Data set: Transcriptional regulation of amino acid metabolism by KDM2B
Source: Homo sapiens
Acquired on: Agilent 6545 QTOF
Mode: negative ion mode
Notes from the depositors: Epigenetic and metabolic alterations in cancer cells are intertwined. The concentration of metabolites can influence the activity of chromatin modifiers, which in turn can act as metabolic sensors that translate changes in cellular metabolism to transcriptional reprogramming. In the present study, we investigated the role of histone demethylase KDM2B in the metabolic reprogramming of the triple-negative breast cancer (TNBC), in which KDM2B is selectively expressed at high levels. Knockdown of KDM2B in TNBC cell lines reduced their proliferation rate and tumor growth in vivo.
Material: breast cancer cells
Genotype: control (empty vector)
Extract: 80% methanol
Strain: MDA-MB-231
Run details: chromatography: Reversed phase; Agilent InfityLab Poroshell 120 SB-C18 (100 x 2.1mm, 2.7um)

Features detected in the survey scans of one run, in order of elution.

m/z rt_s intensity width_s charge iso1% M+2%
581.7374 448 1.6e5 4 2 53 -
131.0702 449 3.5e5 5 1 7 -
546.2193 449 8.5e4 4 2 47 -
717.8736 449 7.9e4 4 2 60 -
375.1657 450 8.5e4 12 1 21 -
358.1986 450 6.4e4 4 - - -
421.1372 450 5.0e4 4 1 24 -
339.1023 451 8.0e4 4 1 22 -
172.0971 451 7.6e4 5 - - -
162.9816 451 4.7e4 5 - - -
254.0219 452 1.0e5 4 - - -
277.1559 453 2.2e5 4 1 20 -
273.0983 453 1.7e5 9 - - -
435.2244 453 1.6e5 4 1 24 -
170.9863 455 4.0e4 38 - - -
293.0447 456 3.7e4 39 - - -
231.0500 457 6.0e4 46 - - -
334.1774 457 7.9e4 4 1 23 -
277.0497 457 7.9e4 63 - - -
187.0602 457 4.8e4 12 - - -
394.1982 457 4.0e4 4 - - -
780.8500 458 1.5e5 3 2 84 -
130.9913 460 7.9e4 4 - - -
248.0246 460 1.0e5 113 - - -
351.1022 460 7.7e4 4 1 18 -
289.0116 460 4.0e4 13 - - -
588.2901 460 3.9e4 4 1 29 78
481.2134 461 3.0e5 4 1 24 -
202.1078 461 1.1e5 3 - - -
171.0654 461 4.9e4 9 - - -
159.0651 462 1.3e5 3 - - -
192.0658 462 7.5e4 5 - - -
127.0752 462 4.2e4 5 - - -
231.0867 462 7.5e4 3 - - -
131.0701 463 8.0e4 3 - - -
339.1024 464 1.1e5 5 1 20 -
285.0008 464 7.2e4 162 - - -
586.2518 464 7.1e4 4 2 55 -
202.0376 464 7.0e4 2 - - -
491.1830 465 5.8e4 4 - - -
206.0325 465 4.5e4 167 - - -
207.0117 466 8.4e4 3 - - -
373.2090 466 2.4e5 4 1 16 -
277.0498 466 9.5e4 4 - - -
188.9971 466 5.6e4 24 - - -
663.8108 466 4.1e4 4 1 30 -
874.8840 467 2.7e5 4 2 93 -
355.0731 467 1.2e5 4 1 20 -
202.1078 467 1.1e5 3 - - -
364.1884 467 9.5e4 4 1 21 -
667.1901 467 8.7e4 3 1 36 12
379.0973 467 8.2e4 4 1 17 -
558.2345 467 5.2e4 4 1 38 -
401.0789 467 4.8e4 4 1 20 -
598.3582 467 4.7e4 4 1 34 -
433.0172 467 4.3e4 4 1 22 21
522.2389 467 2.4e5 4 1 33 3
172.0971 467 1.7e5 4 - - -
275.0578 468 7.9e4 43 - - -
207.0292 468 4.8e4 33 - - -
815.3796 469 4.0e4 4 2 91 -
950.5404 469 7.2e4 4 2 112 -
189.0180 469 5.9e4 7 - - -
973.5418 470 4.6e4 4 2 82 -
165.0546 472 3.3e5 5 1 10 -
275.1041 472 2.6e5 4 - - -
441.2280 472 1.7e5 4 1 22 29
371.2303 472 9.6e4 4 1 19 -
451.2570 472 6.9e4 4 1 25 -
329.1603 472 4.9e4 8 1 20 -
609.7875 472 4.9e4 5 2 75 -
473.2387 472 4.1e4 4 - - -
159.0070 472 1.0e5 10 - - -
182.9875 472 7.9e4 249 - - -
239.0145 472 3.6e4 14 - - -
170.8322 473 5.9e4 141 - - -
158.9775 474 1.1e5 8 - - -
328.2246 474 5.0e4 4 - - -
962.9101 474 9.4e4 5 2 90 -
488.2278 474 4.8e4 6 1 23 -
491.1829 475 5.8e4 4 1 18 -
323.1612 475 4.1e4 4 1 18 -
313.1331 475 1.7e5 4 1 16 30
345.1436 475 6.2e4 4 - - -
195.8101 476 3.8e4 27 - - -
801.3788 477 3.7e4 5 2 89 -
160.8408 479 2.5e5 191 - - -
162.8380 479 2.5e5 190 - - -
209.0034 479 9.9e4 184 - - -
911.4881 479 5.7e4 3 1 46 16
230.1028 480 7.7e4 8 - - -
186.1126 480 1.8e5 5 - - -
295.0760 481 5.2e4 4 - - -
333.1196 481 7.2e4 5 1 13 -
428.1423 483 4.9e4 4 1 22 35
542.7355 483 4.1e4 4 2 48 -
380.1656 483 1.1e5 4 1 17 4
313.1320 483 5.0e4 4 - - -
513.2829 483 4.9e4 4 1 26 -
271.0212 484 4.0e4 14 - - -
